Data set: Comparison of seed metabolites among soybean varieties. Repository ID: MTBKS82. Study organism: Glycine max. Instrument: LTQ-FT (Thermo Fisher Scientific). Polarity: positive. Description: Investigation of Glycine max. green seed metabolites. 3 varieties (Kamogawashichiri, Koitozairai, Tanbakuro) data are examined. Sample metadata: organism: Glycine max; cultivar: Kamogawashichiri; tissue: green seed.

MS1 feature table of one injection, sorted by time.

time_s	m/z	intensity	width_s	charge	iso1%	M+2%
715	198.185	8.9e2	70	-	-	-
721	474.219	3.4e3	12	-	-	-
721	173.128	1.8e3	15	-	-	-
723	235.182	4.6e3	8	1	23	-
723	1233.795	1.7e3	12	-	-	-
723	1104.709	1.4e3	18	-	-	-
723	405.197	9.0e2	48	-	-	-
725	320.595	7.0e3	8	-	-	-
725	321.605	5.3e3	10	2	46	-
725	160.549	3.7e3	5	-	-	-
725	173.128	2.7e3	10	-	-	-
725	380.301	1.7e3	10	-	-	-
725	810.963	1.6e3	65	-	-	-
725	378.029	1.2e3	66	-	-	-
725	249.206	1.1e3	49	-	-	-
725	610.233	1.1e3	18	-	-	-
725	379.029	9.8e2	27	-	-	-
726	380.032	5.3e3	165	-	-	-
726	492.157	4.6e3	10	-	-	-
726	321.082	3.9e3	8	-	-	-
726	438.210	3.6e3	6	-	-	-
726	610.316	1.5e3	18	-	-	-
726	160.551	1.1e3	8	-	-	-
731	810.851	9.1e2	69	2	92	-
733	376.019	1.2e3	35	-	-	-
736	323.183	3.7e3	11	-	-	-
744	416.119	2.9e3	11	-	-	-
744	1118.775	1.4e3	25	1	61	-
747	420.186	3.5e3	12	-	-	-
747	438.198	3.1e3	12	-	-	-
747	540.947	1.7e3	75	-	-	-
747	420.174	1.3e3	9	-	-	-
747	420.163	8.9e2	12	-	-	-
750	235.181	5.7e3	12	-	-	-
750	600.250	1.0e3	9	-	-	-
750	235.186	9.4e2	23	-	-	-
753	378.016	1.3e3	26	-	-	-
756	810.394	1.1e3	39	2	94	-
762	376.032	1.3e3	234	-	-	-
762	541.282	1.0e3	48	-	-	-
